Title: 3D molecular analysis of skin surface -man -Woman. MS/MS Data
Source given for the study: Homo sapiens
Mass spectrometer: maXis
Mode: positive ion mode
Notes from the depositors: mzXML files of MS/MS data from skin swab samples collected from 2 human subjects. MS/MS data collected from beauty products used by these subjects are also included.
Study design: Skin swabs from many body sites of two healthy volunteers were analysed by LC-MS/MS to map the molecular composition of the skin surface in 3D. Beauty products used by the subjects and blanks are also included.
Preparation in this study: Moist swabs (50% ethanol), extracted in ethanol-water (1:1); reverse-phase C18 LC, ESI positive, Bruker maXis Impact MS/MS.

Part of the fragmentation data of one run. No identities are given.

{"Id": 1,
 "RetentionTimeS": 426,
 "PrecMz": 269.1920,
 "ions": [[155.034, 12], [185.136, 15], [207.099, 18], [211.099, 17], [228.230, 9], [254.950, 19], [267.235, 13], [269.189, 100]]}

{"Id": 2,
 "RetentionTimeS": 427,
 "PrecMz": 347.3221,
 "ions": [[127.152, 41], [133.086, 61], [134.086, 32], [151.097, 100], [152.100, 37], [174.055, 33], [197.232, 41], [198.228, 22], [241.252, 38], [242.233, 30], [258.195, 27], [285.293, 33], [299.119, 33], [327.139, 27], [333.286, 29], [342.985, 11], [345.085, 30], [345.196, 36]]}

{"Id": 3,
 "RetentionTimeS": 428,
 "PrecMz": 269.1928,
 "ions": [[117.933, 75], [135.940, 64], [158.956, 73], [194.131, 95], [212.145, 100], [221.143, 82], [240.153, 78], [265.928, 78], [267.205, 96]]}

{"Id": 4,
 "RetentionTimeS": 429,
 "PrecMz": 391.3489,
 "ions": [[97.096, 12], [133.084, 46], [149.028, 27], [151.088, 33], [177.105, 71], [195.121, 100], [195.208, 6], [197.226, 20], [233.134, 41], [241.246, 31], [285.280, 70], [287.269, 24], [288.052, 24], [329.302, 28], [330.310, 48], [347.321, 31], [348.317, 42], [377.333, 46], [388.380, 31], [389.251, 37], [389.357, 23]]}

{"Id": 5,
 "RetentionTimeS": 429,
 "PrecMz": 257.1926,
 "ions": [[111.884, 78], [219.135, 100], [233.134, 96], [239.158, 86], [255.048, 20], [255.153, 67], [255.217, 67]]}

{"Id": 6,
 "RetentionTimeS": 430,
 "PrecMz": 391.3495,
 "ions": [[111.113, 35], [113.129, 21], [133.087, 70], [133.156, 21], [149.018, 40], [167.026, 35], [177.111, 100], [195.123, 82], [195.842, 16], [196.132, 35], [197.220, 28], [207.047, 13], [241.255, 43], [285.286, 47], [286.299, 28], [299.067, 16], [304.299, 37], [325.166, 43], [329.299, 43], [371.180, 27], [389.107, 54], [389.329, 16]]}

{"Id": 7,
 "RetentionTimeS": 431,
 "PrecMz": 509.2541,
 "ions": [[100.989, 30], [133.083, 55], [145.009, 34], [163.028, 36], [173.043, 39], [177.116, 68], [189.044, 31], [207.062, 35], [221.137, 36], [224.136, 31], [239.158, 57], [251.174, 32], [253.181, 61], [259.164, 41], [269.176, 40], [271.194, 100], [272.178, 34], [287.188, 31], [289.206, 48], [297.210, 57], [327.208, 53], [367.192, 35], [385.253, 30], [429.298, 43], [437.240, 35], [451.217, 31], [493.311, 29], [507.357, 34]]}

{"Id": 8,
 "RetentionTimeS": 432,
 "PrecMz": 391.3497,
 "ions": [[107.069, 14], [127.145, 11], [133.083, 18], [134.092, 12], [135.096, 9], [141.165, 10], [149.023, 11], [153.162, 7], [177.112, 12], [178.113, 9], [195.125, 48], [197.220, 10], [241.246, 8], [241.830, 4], [242.251, 9], [247.031, 11], [285.272, 13], [285.316, 11], [345.177, 8], [347.866, 5], [363.332, 12], [379.746, 15], [389.101, 11], [391.346, 100]]}

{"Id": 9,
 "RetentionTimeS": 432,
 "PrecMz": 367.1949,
 "ions": [[187.120, 5], [201.039, 8], [206.178, 7], [227.010, 7], [260.193, 5], [263.193, 6], [297.242, 6], [324.324, 10], [327.196, 4], [365.189, 4], [365.257, 2], [365.292, 5], [367.190, 100]]}

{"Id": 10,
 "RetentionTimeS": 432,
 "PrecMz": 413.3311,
 "ions": [[370.202, 34], [388.195, 64], [411.303, 44], [413.325, 100]]}

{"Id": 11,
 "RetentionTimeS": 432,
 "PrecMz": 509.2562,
 "ions": [[96.996, 60], [100.993, 36], [104.999, 31], [110.989, 30], [122.098, 38], [200.092, 35], [222.141, 29], [223.136, 39], [249.159, 31], [251.166, 31], [253.184, 100], [254.185, 30], [269.173, 41], [271.195, 57], [272.178, 34], [287.202, 39], [289.199, 31], [297.214, 38], [327.198, 58], [329.211, 26], [377.249, 29], [413.319, 27], [429.090, 29], [429.292, 58], [430.289, 33], [430.339, 50], [465.217, 29], [507.311, 46]]}

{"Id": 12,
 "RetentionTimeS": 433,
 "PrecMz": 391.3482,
 "ions": [[134.085, 18], [135.106, 28], [177.108, 21], [183.981, 23], [195.126, 100], [195.211, 17], [196.126, 25], [198.844, 6], [285.272, 23], [286.285, 23], [333.006, 12], [333.235, 21], [346.802, 9], [348.654, 4], [373.229, 18], [389.239, 28]]}

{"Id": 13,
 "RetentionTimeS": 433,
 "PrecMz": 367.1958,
 "ions": [[142.931, 71], [202.209, 98], [214.258, 100], [223.139, 93], [332.650, 66], [365.265, 95]]}

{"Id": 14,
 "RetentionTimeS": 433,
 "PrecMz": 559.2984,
 "ions": [[142.941, 19], [144.934, 17], [151.029, 15], [195.060, 17], [197.081, 16], [221.072, 18], [238.211, 15], [243.116, 16], [244.001, 19], [311.253, 17], [347.253, 14], [363.070, 18], [369.177, 19], [391.294, 32], [395.316, 19], [411.309, 17], [413.328, 18], [435.303, 17], [437.348, 17], [439.353, 25], [455.339, 21], [456.359, 27], [480.338, 16], [515.257, 100], [515.303, 17], [516.261, 41], [517.251, 32], [557.257, 21]]}

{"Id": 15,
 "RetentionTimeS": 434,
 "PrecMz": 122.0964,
 "ions": [[103.955, 7], [105.950, 4], [106.065, 5], [107.070, 10], [108.076, 4], [122.095, 100]]}

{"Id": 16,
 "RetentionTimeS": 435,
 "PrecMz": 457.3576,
 "ions": [[232.078, 5], [277.990, 8], [286.178, 7], [295.225, 7], [334.089, 7], [341.252, 8], [352.360, 51], [353.108, 4], [353.362, 26], [353.706, 6], [354.362, 5], [355.359, 5], [376.149, 5], [379.169, 4], [387.263, 7], [395.158, 7], [412.111, 5], [414.947, 4], [431.186, 7], [431.257, 7], [437.178, 5], [439.231, 9], [454.007, 4], [455.419, 7], [457.351, 100]]}

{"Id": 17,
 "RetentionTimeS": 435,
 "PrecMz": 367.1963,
 "ions": [[87.888, 7], [112.072, 62], [142.936, 43], [144.152, 16], [298.245, 31], [303.148, 54], [303.370, 52], [310.208, 47], [314.121, 12], [324.234, 84], [324.331, 100], [328.346, 46], [332.298, 57], [334.300, 44], [363.412, 47], [365.182, 47], [365.235, 63], [365.279, 49], [365.395, 62]]}

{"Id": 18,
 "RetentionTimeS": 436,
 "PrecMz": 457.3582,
 "ions": [[121.098, 3], [193.184, 2], [216.048, 2], [260.926, 2], [261.067, 1], [330.979, 2], [346.176, 2], [348.394, 2], [351.051, 2], [352.028, 1], [352.361, 12], [352.715, 2], [352.962, 1], [353.364, 4], [353.886, 2], [356.669, 2], [367.196, 2], [374.187, 3], [438.231, 2], [451.496, 1], [453.380, 2], [454.049, 1], [455.208, 2], [455.335, 3], [455.418, 4], [457.352, 100]]}

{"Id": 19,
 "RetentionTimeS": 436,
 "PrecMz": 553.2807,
 "ions": [[142.943, 26], [145.015, 17], [163.031, 19], [187.025, 18], [189.046, 23], [227.110, 18], [233.083, 16], [251.172, 18], [253.183, 100], [254.187, 22], [269.184, 43], [270.199, 19], [271.194, 60], [272.192, 21], [287.209, 18], [289.202, 30], [290.214, 21], [297.221, 29], [341.237, 19], [359.252, 23], [367.187, 18], [385.261, 18], [473.326, 43], [509.259, 20], [515.276, 30], [516.262, 18], [527.996, 21], [534.816, 18]]}

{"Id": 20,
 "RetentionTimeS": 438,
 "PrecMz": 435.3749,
 "ions": [[91.921, 52], [117.085, 41], [133.085, 68], [151.098, 42], [155.173, 10], [239.152, 100], [240.116, 44], [240.153, 49], [240.792, 11], [241.246, 47], [259.148, 56], [285.182, 48], [301.218, 37], [329.304, 52], [367.187, 86], [368.188, 57], [369.197, 43], [369.239, 79], [377.223, 42], [391.212, 48], [391.330, 37], [408.218, 37], [417.021, 53], [430.806, 31], [433.151, 41]]}

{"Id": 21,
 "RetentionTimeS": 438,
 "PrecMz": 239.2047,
 "ions": [[95.083, 33], [97.064, 21], [98.098, 28], [105.071, 49], [109.099, 53], [120.091, 29], [121.095, 29], [123.077, 21], [125.134, 27], [130.081, 21], [133.094, 20], [137.132, 23], [139.102, 21], [151.112, 23], [155.108, 21], [162.127, 20], [165.126, 25], [166.135, 35], [175.069, 20], [177.163, 30], [179.141, 26], [179.185, 24], [180.185, 23], [193.120, 20], [203.177, 100], [204.197, 24], [221.031, 21], [221.191, 68]]}

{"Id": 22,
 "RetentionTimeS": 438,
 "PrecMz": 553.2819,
 "ions": [[145.018, 29], [163.028, 32], [207.050, 26], [231.056, 37], [251.173, 61], [251.209, 38], [253.182, 52], [254.199, 35], [269.179, 51], [271.195, 100], [272.202, 34], [289.206, 53], [297.210, 28], [301.194, 33], [315.213, 32], [327.211, 32], [359.256, 30], [361.249, 32], [367.204, 27], [372.238, 34], [399.680, 27], [403.276, 46], [473.324, 32], [474.332, 27], [519.988, 35], [525.780, 26], [529.996, 36], [550.613, 51]]}

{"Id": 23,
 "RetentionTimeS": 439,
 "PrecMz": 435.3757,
 "ions": [[133.083, 43], [154.091, 46], [167.039, 52], [177.105, 39], [178.105, 17], [197.078, 31], [239.150, 100], [241.249, 33], [285.276, 47], [329.314, 41], [357.278, 34], [361.185, 52], [367.192, 93], [368.180, 34], [382.318, 36], [386.203, 24], [395.486, 17], [407.338, 37], [433.192, 39], [433.288, 52], [435.369, 66]]}

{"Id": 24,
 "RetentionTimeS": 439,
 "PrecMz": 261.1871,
 "ions": [[119.962, 12], [219.177, 100], [259.081, 59], [259.241, 100]]}

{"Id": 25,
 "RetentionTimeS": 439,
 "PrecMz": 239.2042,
 "ions": [[91.048, 31], [95.083, 81], [109.096, 32], [111.118, 42], [119.081, 20], [121.096, 22], [123.114, 34], [133.096, 65], [139.144, 14], [146.094, 38], [147.007, 14], [147.135, 32], [148.121, 31], [151.073, 32], [157.125, 37], [165.123, 33], [170.123, 24], [177.166, 32], [178.163, 23], [179.177, 26], [180.789, 17], [183.113, 39], [184.103, 34], [199.198, 30], [203.177, 100], [204.191, 47], [221.186, 90], [222.196, 63]]}

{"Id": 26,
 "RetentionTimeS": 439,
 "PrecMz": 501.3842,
 "ions": [[140.997, 87], [261.176, 87], [262.184, 62], [395.181, 75], [397.150, 36], [411.186, 38], [423.814, 39], [433.197, 52], [438.171, 92], [439.222, 46], [446.172, 52], [453.282, 100], [481.376, 54], [498.135, 26], [499.046, 39], [499.366, 29]]}

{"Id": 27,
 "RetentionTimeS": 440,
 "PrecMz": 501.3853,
 "ions": [[133.085, 46], [134.090, 19], [226.846, 49], [226.948, 38], [247.107, 69], [261.190, 47], [261.273, 15], [262.181, 100], [263.119, 35], [292.187, 34], [295.188, 38], [362.926, 39], [367.181, 52], [396.175, 51], [412.195, 55], [419.169, 28], [420.176, 36], [433.172, 55], [441.168, 39], [455.237, 44], [456.193, 54], [465.685, 11], [493.342, 51]]}

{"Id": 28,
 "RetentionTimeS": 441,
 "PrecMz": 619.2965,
 "ions": [[151.000, 35], [180.984, 40], [207.007, 23], [209.008, 28], [248.096, 28], [327.200, 29], [337.151, 30], [427.821, 29], [433.263, 24], [463.288, 30], [479.374, 23], [479.401, 32], [523.417, 100], [524.463, 23], [524.795, 34], [525.438, 23], [535.322, 37], [536.327, 34], [537.310, 27], [538.314, 34], [540.310, 58], [540.441, 31], [543.293, 31], [560.288, 25], [578.017, 44], [593.034, 39], [605.465, 24], [617.257, 63]]}

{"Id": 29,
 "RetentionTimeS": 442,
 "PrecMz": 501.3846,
 "ions": [[144.152, 19], [166.928, 85], [219.177, 46], [226.942, 40], [251.900, 63], [261.174, 50], [311.190, 75], [349.777, 21], [366.270, 71], [377.217, 68], [387.459, 53], [401.209, 53], [405.232, 56], [420.172, 44], [438.247, 60], [453.948, 49], [463.305, 15], [465.329, 44], [468.312, 54], [482.333, 22], [488.738, 100], [499.270, 56], [499.531, 31]]}

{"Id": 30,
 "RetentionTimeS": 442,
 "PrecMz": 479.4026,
 "ions": [[133.083, 100], [155.183, 70], [175.104, 62], [177.110, 80], [195.127, 80], [197.229, 45], [221.069, 73], [283.178, 85], [285.283, 59], [286.279, 64], [329.294, 80], [330.303, 61], [391.331, 56], [392.343, 38], [413.057, 65], [445.789, 61], [477.275, 68]]}

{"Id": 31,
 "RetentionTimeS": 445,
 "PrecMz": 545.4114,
 "ions": [[134.997, 100], [150.968, 71], [153.063, 68], [201.106, 100], [291.232, 64], [315.189, 59], [355.242, 75], [367.176, 73], [436.919, 29], [441.259, 89], [446.239, 87], [481.223, 59], [498.481, 98], [511.767, 55], [537.963, 45], [538.739, 25], [543.112, 64], [543.413, 64]]}

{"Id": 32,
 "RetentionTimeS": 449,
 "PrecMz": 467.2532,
 "ions": [[178.899, 34], [295.160, 37], [297.208, 33], [332.960, 44], [333.329, 34], [363.848, 38], [366.380, 28], [385.307, 34], [391.336, 26], [396.931, 46], [397.653, 24], [401.204, 37], [405.745, 32], [416.270, 100], [417.297, 58], [417.785, 42], [424.924, 38], [425.995, 29], [464.783, 47], [465.217, 36]]}

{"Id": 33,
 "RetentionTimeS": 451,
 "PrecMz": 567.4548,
 "ions": [[117.087, 13], [133.084, 24], [159.116, 15], [177.112, 32], [221.143, 13], [226.953, 11], [249.172, 12], [265.168, 12], [266.253, 14], [285.276, 32], [327.221, 14], [328.215, 14], [329.303, 11], [351.889, 10], [371.238, 32], [374.345, 11], [433.846, 15], [455.882, 10], [466.423, 25], [467.270, 15], [467.416, 11], [467.735, 13], [476.750, 11], [523.414, 15], [528.136, 12], [533.270, 12], [533.780, 18], [567.447, 100]]}

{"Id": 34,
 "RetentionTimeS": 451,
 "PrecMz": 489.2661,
 "ions": [[134.999, 17], [217.128, 18], [238.214, 16], [270.971, 25], [278.836, 11], [301.286, 23], [315.016, 20], [355.955, 20], [413.311, 16], [423.220, 33], [438.298, 24], [438.792, 29], [442.861, 20], [446.932, 14], [466.187, 13], [486.242, 37], [486.286, 25], [486.800, 19], [487.309, 14], [489.260, 100]]}

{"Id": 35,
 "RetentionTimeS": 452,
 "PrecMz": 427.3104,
 "ions": [[123.112, 32], [169.025, 60], [177.110, 44], [197.038, 41], [235.171, 16], [240.233, 52], [290.092, 24], [296.138, 39], [324.323, 100], [324.363, 60], [325.328, 38], [347.308, 44], [348.326, 59], [362.930, 48], [367.192, 52], [386.179, 36], [425.384, 48], [425.445, 31]]}

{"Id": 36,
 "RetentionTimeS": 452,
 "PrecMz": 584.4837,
 "ions": [[133.080, 49], [177.115, 58], [204.920, 52], [221.137, 54], [253.221, 62], [371.227, 100], [378.022, 48], [417.354, 42], [418.183, 56], [427.891, 34], [441.222, 51], [473.117, 61], [480.394, 52], [480.446, 39], [501.364, 49], [523.423, 33], [525.278, 54], [534.213, 47], [534.972, 41], [543.144, 41], [545.196, 42], [567.463, 46], [568.465, 51], [570.787, 41], [580.387, 53], [581.365, 24], [582.191, 32], [582.311, 46]]}

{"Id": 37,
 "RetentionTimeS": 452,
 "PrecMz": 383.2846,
 "ions": [[107.071, 28], [322.323, 44], [336.274, 21], [338.328, 64], [341.347, 49], [341.869, 25], [343.132, 100], [360.901, 36], [381.295, 100], [381.365, 28], [381.396, 61]]}

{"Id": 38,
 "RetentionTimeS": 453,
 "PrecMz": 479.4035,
 "ions": [[113.129, 12], [117.088, 13], [133.084, 97], [134.088, 11], [156.183, 9], [177.111, 47], [195.052, 15], [195.124, 11], [197.222, 14], [198.224, 10], [221.141, 21], [239.153, 13], [241.250, 35], [242.257, 11], [265.167, 14], [283.173, 100], [284.177, 20], [285.278, 21], [285.319, 10], [286.285, 11], [296.899, 11], [329.302, 27], [330.312, 18], [339.280, 10], [364.858, 9], [364.884, 13], [391.968, 16], [441.293, 10]]}

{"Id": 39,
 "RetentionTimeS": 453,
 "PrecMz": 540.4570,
 "ions": [[133.087, 20], [133.103, 20], [177.115, 24], [197.153, 20], [197.223, 21], [221.134, 19], [247.926, 25], [252.876, 25], [270.985, 30], [285.276, 18], [327.194, 27], [327.219, 21], [328.215, 21], [329.301, 20], [330.313, 28], [342.885, 23], [391.141, 22], [400.977, 24], [406.904, 26], [457.348, 24], [479.395, 18], [498.487, 23], [507.513, 27], [522.686, 20], [523.414, 100], [524.462, 25], [525.421, 50], [538.757, 20]]}

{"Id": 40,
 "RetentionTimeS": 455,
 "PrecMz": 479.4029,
 "ions": [[127.152, 41], [133.083, 36], [133.105, 48], [135.094, 29], [177.111, 69], [185.011, 34], [195.119, 60], [207.913, 39], [221.131, 42], [241.258, 32], [274.972, 35], [283.174, 52], [283.206, 47], [285.198, 36], [285.276, 79], [286.288, 46], [320.870, 33], [324.814, 30], [393.135, 35], [393.190, 28], [393.916, 31], [410.980, 34], [413.324, 100], [436.096, 41], [436.386, 31], [441.301, 31], [463.060, 52], [479.399, 90]]}

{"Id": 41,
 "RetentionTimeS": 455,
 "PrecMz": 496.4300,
 "ions": [[124.996, 39], [125.125, 25], [160.974, 20], [195.146, 40], [197.228, 82], [260.914, 5], [285.282, 71], [329.305, 34], [333.194, 41], [347.002, 35], [414.314, 33], [427.228, 43], [435.373, 24], [437.177, 30], [451.356, 23], [475.947, 23], [479.390, 100], [479.687, 22], [480.395, 68], [480.939, 11], [481.284, 26], [481.402, 29], [493.288, 30], [494.571, 31]]}

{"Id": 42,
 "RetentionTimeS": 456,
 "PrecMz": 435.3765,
 "ions": [[107.073, 26], [133.082, 44], [134.953, 9], [141.160, 20], [151.095, 24], [166.979, 18], [177.109, 76], [221.137, 17], [239.145, 93], [241.258, 22], [254.788, 10], [285.281, 17], [320.874, 12], [324.183, 18], [329.300, 36], [331.319, 19], [344.124, 11], [347.324, 19], [365.774, 12], [369.297, 100], [370.318, 16], [388.854, 20], [389.242, 14], [395.173, 15], [398.975, 24], [432.298, 12], [433.213, 22], [433.366, 10]]}

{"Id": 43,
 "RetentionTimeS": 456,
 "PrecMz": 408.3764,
 "ions": [[133.084, 15], [151.093, 8], [152.122, 5], [177.115, 10], [182.997, 9], [191.107, 10], [195.122, 15], [196.123, 5], [197.002, 9], [197.223, 7], [237.149, 9], [256.962, 8], [270.006, 6], [270.981, 9], [285.265, 9], [286.275, 8], [300.910, 7], [325.272, 6], [347.312, 15], [348.323, 10], [361.207, 8], [391.343, 100], [391.838, 6], [392.153, 4], [392.345, 28], [393.355, 5]]}

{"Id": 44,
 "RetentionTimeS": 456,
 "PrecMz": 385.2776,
 "ions": [[175.862, 9], [250.909, 10], [251.177, 8], [287.191, 9], [367.336, 5], [368.363, 9], [383.276, 100], [383.419, 6]]}

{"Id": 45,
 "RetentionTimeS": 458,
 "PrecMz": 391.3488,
 "ions": [[107.072, 14], [133.084, 16], [135.087, 10], [149.018, 10], [151.105, 10], [151.156, 5], [167.044, 11], [177.036, 7], [177.114, 21], [183.067, 8], [195.122, 64], [196.124, 8], [197.128, 7], [197.227, 13], [285.279, 8], [287.283, 8], [297.335, 8], [303.293, 8], [325.272, 100], [326.274, 22], [347.317, 6], [348.330, 7], [368.195, 9], [389.100, 10], [389.215, 6], [389.266, 7], [389.412, 7]]}

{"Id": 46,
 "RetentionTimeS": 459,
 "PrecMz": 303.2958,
 "ions": [[107.068, 100], [108.070, 19], [111.111, 18], [125.132, 20], [127.143, 16], [127.161, 13], [132.988, 16], [139.141, 19], [141.158, 16], [142.169, 26], [144.076, 19], [184.884, 21], [197.225, 22], [261.180, 20], [263.138, 16], [301.052, 14], [301.122, 21], [301.218, 21]]}

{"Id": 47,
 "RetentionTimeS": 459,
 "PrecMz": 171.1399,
 "ions": [[107.087, 41], [109.096, 26], [171.137, 100]]}

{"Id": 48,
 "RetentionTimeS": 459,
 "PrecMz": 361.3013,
 "ions": [[103.954, 27], [150.943, 21], [151.098, 27], [166.905, 33], [179.176, 26], [226.955, 51], [267.267, 23], [268.266, 22], [269.278, 36], [289.127, 4], [291.364, 9], [303.279, 19], [319.315, 29], [333.125, 35], [341.301, 100], [342.315, 55], [343.320, 23], [344.065, 14], [347.317, 16], [359.096, 27], [359.134, 17]]}

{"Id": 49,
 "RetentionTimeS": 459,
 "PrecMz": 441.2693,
 "ions": [[240.242, 82], [267.059, 98], [288.934, 100], [302.964, 94], [308.038, 39], [325.266, 71], [326.272, 53], [361.332, 53], [361.427, 33], [387.114, 86], [396.214, 51], [402.202, 37], [403.823, 51], [436.250, 65], [439.322, 63], [439.460, 33]]}

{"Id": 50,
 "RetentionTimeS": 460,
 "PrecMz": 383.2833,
 "ions": [[95.007, 11], [215.054, 9], [247.992, 16], [276.022, 9], [308.290, 11], [315.225, 11], [316.186, 9], [325.384, 12], [340.171, 13], [343.214, 28], [345.221, 9], [361.676, 12], [363.180, 15], [363.214, 9], [364.284, 12], [381.027, 7], [381.184, 8], [381.253, 9], [381.297, 100]]}

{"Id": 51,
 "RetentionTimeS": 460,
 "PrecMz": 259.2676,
 "ions": [[129.986, 36], [208.142, 95], [216.931, 88], [217.145, 100], [218.141, 96], [226.148, 79], [257.112, 93]]}
